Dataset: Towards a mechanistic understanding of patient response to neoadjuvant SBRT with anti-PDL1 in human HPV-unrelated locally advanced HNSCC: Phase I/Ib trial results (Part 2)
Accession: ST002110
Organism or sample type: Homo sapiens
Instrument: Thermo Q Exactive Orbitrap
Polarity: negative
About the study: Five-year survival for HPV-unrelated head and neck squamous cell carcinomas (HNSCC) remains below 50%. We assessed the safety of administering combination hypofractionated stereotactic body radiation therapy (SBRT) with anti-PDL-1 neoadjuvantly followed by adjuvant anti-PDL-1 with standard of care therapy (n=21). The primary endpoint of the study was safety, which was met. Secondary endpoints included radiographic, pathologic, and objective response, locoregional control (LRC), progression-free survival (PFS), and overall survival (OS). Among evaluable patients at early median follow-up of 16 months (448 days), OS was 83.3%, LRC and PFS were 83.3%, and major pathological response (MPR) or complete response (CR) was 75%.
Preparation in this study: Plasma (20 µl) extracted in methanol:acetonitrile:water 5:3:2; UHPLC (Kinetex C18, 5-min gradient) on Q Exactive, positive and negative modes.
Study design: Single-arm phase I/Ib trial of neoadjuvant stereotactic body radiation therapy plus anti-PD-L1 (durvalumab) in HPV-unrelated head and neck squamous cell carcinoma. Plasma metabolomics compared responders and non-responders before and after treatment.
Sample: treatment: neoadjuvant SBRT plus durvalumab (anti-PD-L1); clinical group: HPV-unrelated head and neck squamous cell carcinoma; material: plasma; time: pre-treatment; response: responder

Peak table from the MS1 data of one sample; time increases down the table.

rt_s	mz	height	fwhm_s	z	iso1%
19	226.965	5.8e3	18	-	-
19	166.025	5.0e3	11	-	-
19	102.987	9.4e3	17	-	-
19	138.928	8.7e3	20	-	-
19	240.981	5.4e3	8	-	-
19	130.094	5.1e3	6	-	-
19	125.023	5.0e3	3	-	-
19	150.953	4.9e3	16	-	-
19	135.956	4.2e3	6	-	-
20	189.006	1.0e4	20	-	-
20	255.822	8.6e3	7	-	-
20	131.035	9.5e3	7	-	-
20	188.009	8.3e3	18	-	-
20	129.018	6.3e3	3	-	-
20	232.921	5.7e3	8	-	-
20	134.046	5.3e3	4	-	-
20	213.149	3.9e3	9	-	-
20	150.001	3.8e3	5	-	-
21	148.949	9.0e3	20	-	-
21	275.929	5.4e3	11	-	-
21	189.966	4.9e3	10	-	-
21	249.978	4.5e3	5	-	-
21	154.013	4.0e3	5	-	-
21	108.936	5.2e3	8	-	-
21	106.003	4.9e3	10	-	-
22	83.995	5.5e3	10	-	-
23	197.903	6.7e3	19	-	-
23	318.929	6.7e3	17	-	-
23	202.025	6.1e3	9	-	-
23	129.018	6.0e3	11	-	-
23	228.964	6.0e3	16	-	-
23	96.976	5.5e3	12	-	-
23	153.913	5.3e3	12	-	-
23	123.008	4.7e3	7	-	-
23	276.919	4.6e3	11	-	-
23	192.964	1.1e4	22	-	-
23	206.980	5.7e3	17	-	-
23	140.070	5.4e3	9	-	-
23	115.002	5.2e3	4	-	-
23	147.963	5.1e3	9	-	-
23	143.034	4.9e3	6	-	-
24	257.925	6.3e3	20	-	-
24	100.014	5.1e3	8	-	-
24	207.967	4.3e3	6	-	-
25	196.943	5.2e3	13	-	-
25	232.998	4.8e3	3	-	-
25	153.923	5.7e3	13	-	-
26	203.990	1.5e4	21	-	-
26	208.939	1.3e4	18	-	-
26	191.946	7.5e3	14	-	-
26	270.975	6.1e3	17	-	-
26	170.081	5.9e3	11	-	-
26	148.938	5.4e3	8	-	-
26	246.939	4.4e3	3	-	-
26	377.005	4.3e3	5	-	-
26	91.920	4.2e3	5	-	-
26	138.055	4.0e3	2	-	-
27	151.025	4.9e3	6	-	-
27	232.921	5.2e3	5	-	-
27	292.945	4.2e3	7	-	-
27	93.019	4.2e3	7	-	-
28	121.014	6.2e3	17	-	-
28	132.943	4.7e3	11	-	-
28	76.011	4.5e3	10	-	-
28	235.973	5.3e4	19	-	-
28	162.967	1.7e4	12	-	-
28	256.959	1.4e4	19	-	-
28	131.035	1.1e4	8	-	-
28	108.923	6.3e3	17	-	-
28	190.975	6.0e3	27	-	-
28	151.951	5.8e3	15	-	-
28	125.023	5.4e3	9	-	-
28	128.009	4.9e3	7	-	-
28	240.910	4.8e3	4	-	-
28	115.001	4.6e3	3	-	-
28	151.014	4.1e3	6	-	-
29	149.936	5.3e4	17	-	-
29	177.967	5.1e4	19	-	-
29	163.951	4.5e4	18	-	-
29	221.957	3.8e4	18	-	-
29	160.938	3.8e4	17	-	-
29	207.941	3.5e4	17	-	-
29	193.926	3.4e4	17	-	-
29	146.922	3.4e4	10	-	-
29	236.971	2.3e4	18	-	-
29	243.909	1.6e4	17	-	-
29	148.918	1.4e4	17	-	-
29	147.920	1.2e4	9	-	-
29	194.923	1.0e4	19	-	-
29	107.925	9.6e3	22	-	-
29	196.905	7.7e3	16	-	-
29	200.880	7.2e3	29	-	-
29	154.050	6.7e3	10	-	-
29	139.907	6.6e3	12	-	-
29	167.833	6.4e3	14	-	-
29	142.995	5.6e3	8	-	-
29	120.923	4.8e3	3	-	-
29	152.034	4.6e3	3	-	-
29	190.858	4.4e3	5	-	-
29	162.954	5.9e3	5	-	-
29	116.042	5.2e3	10	-	-
29	147.019	4.9e3	7	-	-
30	119.961	6.0e3	17	-	-
31	234.975	5.4e4	18	-	-
31	163.839	1.9e4	17	-	-
31	165.836	1.5e4	18	-	-
31	136.893	6.4e3	11	-	-
31	138.889	5.3e3	12	-	-
32	220.960	2.8e4	18	-	-
32	192.928	2.5e4	10	-	-
32	91.930	2.3e4	18	-	-
32	106.927	1.7e4	16	-	-
32	176.949	1.4e4	18	-	-
32	222.955	1.1e4	10	-	-
32	176.969	8.8e3	17	-	-
32	346.494	2.9e4	2	-	-
32	368.984	9.9e4	1	-	-
32	80.000	7.0e4	2	-	-
33	351.012	1.8e5	2	-	-
33	696.012	9.7e4	1	-	-
33	697.010	8.4e4	1	-	-
33	695.013	7.3e4	1	-	-
33	268.081	7.2e4	1	-	-
33	969.132	1.7e5	2	1	91
33	931.184	1.7e5	3	1	78
33	88.038	1.6e5	2	-	-
33	260.011	1.5e5	3	-	-
33	171.498	1.3e5	3	-	-
33	304.000	1.2e5	2	-	-
33	449.152	1.2e5	3	-	-
33	345.995	1.1e5	2	-	-
33	637.091	1.0e5	1	-	-
33	252.067	9.7e4	2	-	-
33	253.076	8.5e4	2	-	-
33	259.013	6.1e4	1	-	-
33	229.984	5.4e4	1	-	-
33	99.990	5.9e4	2	-	-
33	257.008	5.3e4	1	-	-
33	973.131	2.8e4	1	-	-
34	230.982	4.3e4	2	-	-
35	69.008	1.7e5	2	-	-
35	73.039	7.0e4	3	-	-
35	115.062	1.3e5	2	-	-
36	477.076	1.7e5	2	-	-
36	240.990	1.7e5	3	-	-
36	72.896	1.6e5	2	-	-
36	160.024	1.3e5	4	-	-
36	141.066	1.0e5	3	-	-
36	98.963	1.0e5	3	-	-
36	82.039	9.5e4	3	-	-
36	102.018	8.5e4	7	-	-
36	226.975	1.6e5	1	-	-
36	175.993	1.3e5	3	-	-
36	231.062	1.3e5	3	-	-
36	97.958	1.2e5	2	-	-
36	625.114	1.2e5	3	-	-
36	217.015	1.0e5	4	-	-
36	290.674	1.6e5	4	-	-
36	160.976	1.6e5	3	-	-
36	197.000	1.5e5	2	-	-
36	185.971	1.5e5	2	-	-
36	169.976	1.5e5	3	-	-
36	115.002	1.3e5	3	-	-
36	239.034	1.2e5	3	-	-
36	140.001	8.4e4	4	-	-
37	260.011	1.0e5	2	-	-
37	110.035	1.1e5	6	-	-
37	108.019	9.2e4	4	-	-
37	220.887	8.3e4	3	-	-
37	171.005	1.4e5	1	-	-
37	114.018	1.1e5	4	-	-
37	185.056	9.6e4	2	-	-
37	100.003	7.2e4	5	-	-
38	98.972	1.7e5	1	-	-
38	136.050	1.6e5	6	-	-
38	369.982	1.6e5	2	-	-
38	107.024	1.1e5	4	-	-
38	96.008	1.0e5	4	-	-
38	140.045	9.0e4	3	-	-
38	160.061	7.1e4	1	-	-
38	260.999	9.5e4	2	-	-
38	84.008	1.6e5	4	-	-
38	248.863	1.3e5	1	-	-
38	123.019	6.6e4	3	-	-
39	228.986	1.5e5	1	-	-
39	250.860	1.1e5	2	-	-
39	103.951	1.8e5	1	-	-
39	307.002	1.5e5	1	-	-
39	120.926	1.1e5	1	-	-
39	134.035	1.0e5	4	-	-
39	364.961	9.2e4	1	-	-
39	148.051	8.3e4	3	-	-
39	137.034	6.8e4	5	-	-
39	121.039	6.3e4	3	-	-
39	174.087	1.7e5	2	-	-
39	512.972	1.7e5	1	-	-
39	295.052	1.7e5	1	-	-
39	432.927	1.5e5	1	-	-
39	271.007	1.5e5	1	-	-
39	514.930	1.5e5	1	-	-
39	391.071	1.4e5	1	-	-
39	380.953	1.4e5	1	-	-
39	99.007	1.4e5	1	-	-
39	498.957	1.3e5	1	-	-
39	129.004	1.3e5	7	-	-
39	187.001	1.3e5	1	-	-
39	394.929	1.1e5	1	-	-
39	542.962	1.1e5	1	-	-
39	462.917	9.6e4	1	-	-
39	377.055	9.6e4	1	-	-
39	596.933	9.2e4	1	-	-
39	353.010	9.2e4	1	-	-
39	380.914	7.9e4	2	-	-
39	544.920	6.9e4	1	-	-
40	73.028	1.8e5	3	-	-
40	619.020	1.7e5	4	-	-
40	277.033	1.6e5	2	-	-
40	403.083	1.4e5	1	-	-
40	337.054	1.3e5	2	-	-
40	220.119	1.3e5	1	-	-
40	268.104	1.2e5	1	-	-
40	293.049	1.0e5	2	-	-
40	252.046	8.4e4	3	-	-
40	247.043	6.9e4	2	-	-
40	322.994	6.3e4	6	-	-
40	176.092	1.3e5	1	-	-
40	120.011	1.0e5	2	-	-
40	323.038	6.3e4	2	-	-
40	142.050	1.0e5	2	-	-
41	199.037	1.7e5	1	-	-
41	183.026	1.3e5	1	-	-
41	165.004	1.1e5	2	-	-
41	264.046	1.0e5	1	-	-
41	157.086	8.9e4	4	-	-
41	110.023	8.3e4	1	-	-
41	286.997	5.5e4	4	-	-
41	165.013	3.8e4	6	-	-
41	500.977	1.5e5	5	-	-
41	444.084	1.5e5	1	-	-
41	430.068	1.4e5	1	-	-
41	334.050	1.4e5	3	-	-
41	151.039	1.2e5	1	-	-
41	187.097	1.2e5	1	-	-
41	582.980	1.1e5	5	-	-
41	200.032	8.6e4	1	-	-
41	416.053	6.6e4	2	-	-
41	664.983	6.6e4	5	-	-
41	145.050	5.9e4	1	-	-
41	731.012	4.6e4	4	-	-
41	784.984	4.5e4	4	-	-
41	227.101	4.4e4	5	-	-
41	694.910	3.1e4	3	-	-
41	799.000	3.0e4	4	-	-
41	144.972	1.1e5	6	-	-
41	100.932	1.0e5	4	-	-
41	130.943	9.2e4	4	-	-
41	471.991	7.7e4	5	-	-
41	420.972	3.6e4	5	-	-
41	109.985	3.5e4	5	-	-
42	800.958	4.5e4	4	-	-
42	389.988	1.2e5	6	-	-
42	390.982	6.5e4	6	-	-
42	666.942	6.1e4	4	-	-
42	701.022	6.0e4	4	-	-
42	204.085	6.0e4	3	-	-
42	568.009	4.9e4	3	-	-
42	516.951	4.2e4	3	-	-
42	598.954	3.6e4	3	-	-
42	610.949	3.4e4	2	-	-
42	814.975	3.3e4	2	-	-
42	462.917	2.9e4	3	-	-
43	336.971	1.6e5	6	-	-
43	650.968	1.4e5	5	-	-
43	702.981	1.2e5	5	-	-
43	716.997	9.3e4	5	-	-
43	732.971	8.5e4	5	-	-
43	456.017	7.4e4	5	-	-
43	584.938	7.3e4	4	-	-
43	786.943	6.6e4	4	-	-
43	85.039	6.2e4	10	-	-
43	472.985	5.0e4	4	-	-
43	734.930	4.7e4	4	-	-
43	420.932	4.6e4	4	-	-
43	638.951	2.9e4	2	-	-
43	678.937	2.3e4	2	-	-
43	605.004	1.4e5	5	-	-
43	688.965	1.2e5	4	-	-
43	718.955	1.2e5	4	-	-
43	638.911	7.3e4	4	-	-
43	322.000	7.3e4	5	-	-
43	687.007	7.0e4	5	-	-
43	652.926	6.9e4	4	-	-
43	556.907	6.7e4	3	-	-
43	658.976	5.6e4	3	-	-
43	756.953	5.2e4	3	-	-
43	500.915	4.3e4	2	-	-
43	498.957	3.9e4	3	-	-
43	802.918	3.4e4	3	-	-
43	854.929	3.2e4	3	-	-
43	329.040	3.0e4	8	-	-
43	607.966	2.9e4	3	-	-
43	816.931	2.9e4	2	-	-
43	882.960	2.8e4	2	-	-
43	680.894	2.6e4	2	-	-
43	484.941	2.4e4	3	-	-
43	392.901	2.3e4	7	-	-
43	197.054	1.8e4	10	-	-
43	322.955	1.7e5	5	-	-
43	210.962	1.6e5	8	-	-
43	592.947	1.6e5	3	-	-
43	376.927	1.6e5	5	-	-
43	622.936	1.6e5	4	-	-
43	526.917	1.5e5	4	-	-
43	608.921	1.2e5	4	-	-
43	704.940	1.2e5	4	-	-
43	590.988	1.2e5	5	-	-
43	674.950	1.1e5	4	-	-
43	690.924	9.3e4	4	-	-
43	213.085	8.9e4	7	-	-
43	576.973	8.8e4	4	-	-
43	594.905	8.7e4	4	-	-
43	444.914	8.7e4	4	-	-
43	570.923	8.5e4	4	-	-
43	362.912	8.2e4	5	-	-
43	512.902	8.1e4	4	-	-
43	660.935	7.7e4	4	-	-
43	770.969	6.9e4	3	-	-
43	672.991	6.7e4	4	-	-
43	502.935	6.4e4	5	-	-
43	758.912	6.1e4	3	-	-
43	145.539	5.5e4	6	-	-
43	720.913	5.2e4	4	-	-
43	406.956	4.8e4	5	-	-
43	706.898	4.5e4	3	-	-
43	624.894	4.5e4	4	-	-
43	742.938	4.2e4	2	-	-
43	474.904	4.1e4	4	-	-
43	199.069	4.0e4	5	-	-
43	130.956	3.9e4	8	-	-
43	788.900	3.7e4	2	-	-
43	170.943	3.7e4	7	-	-
43	434.948	3.5e4	4	-	-
43	406.917	3.5e4	5	-	-
43	662.893	3.5e4	3	-	-
43	402.938	3.3e4	4	-	-
43	840.914	3.2e4	2	-	-
43	466.938	3.1e4	4	-	-
43	336.947	3.1e4	4	-	-
43	448.901	2.9e4	4	-	-
43	516.889	2.8e4	3	-	-
43	240.952	2.6e4	2	-	-
43	460.928	2.5e4	3	-	-
43	774.885	2.4e4	3	-	-
43	284.916	2.4e4	6	-	-
44	494.970	1.5e5	4	-	-
44	308.940	1.3e5	5	-	-
44	496.928	1.1e5	4	-	-
44	398.951	1.1e5	4	-	-
44	578.931	9.9e4	3	-	-
44	676.909	6.4e4	4	-	-
44	294.924	6.2e4	4	-	-
44	488.919	5.8e4	4	-	-
44	772.927	5.4e4	4	-	-
44	271.070	5.3e4	3	-	-
44	542.892	4.6e4	4	-	-
44	580.889	4.5e4	3	-	-
44	564.915	4.1e4	4	-	-
44	646.919	3.5e4	3	-	-
44	644.960	3.2e4	3	-	-
44	610.879	3.1e4	4	-	-
44	150.066	3.0e4	6	-	-
44	153.018	2.8e4	3	-	-
44	298.931	2.3e4	3	-	-
44	414.925	8.8e4	4	-	-
44	480.954	7.4e4	4	-	-
44	562.957	4.1e4	4	-	-
44	692.883	3.7e4	4	-	-
44	744.897	3.1e4	3	-	-
44	754.994	3.0e4	2	-	-
44	728.923	2.7e4	2	-	-
44	258.015	2.3e4	3	-	-
44	352.921	2.3e4	4	-	-
44	528.915	2.0e4	2	-	-
45	264.934	1.5e5	4	-	-
45	316.948	1.4e5	4	-	-
45	332.922	9.4e4	4	-	-
45	196.946	6.8e4	6	-	-
45	414.961	6.3e4	3	-	-
45	238.931	5.1e4	5	-	-
45	345.015	4.9e4	4	-	-
45	430.899	3.9e4	5	-	-
45	398.987	3.8e4	3	-	-
45	384.935	3.7e4	4	-	-
45	430.936	3.5e4	5	-	-
45	278.986	3.2e4	4	-	-
45	348.896	2.8e4	3	-	-
45	400.909	2.8e4	4	-	-
45	396.972	2.8e4	2	-	-
45	306.919	2.7e4	4	-	-
45	578.909	1.9e4	2	-	-
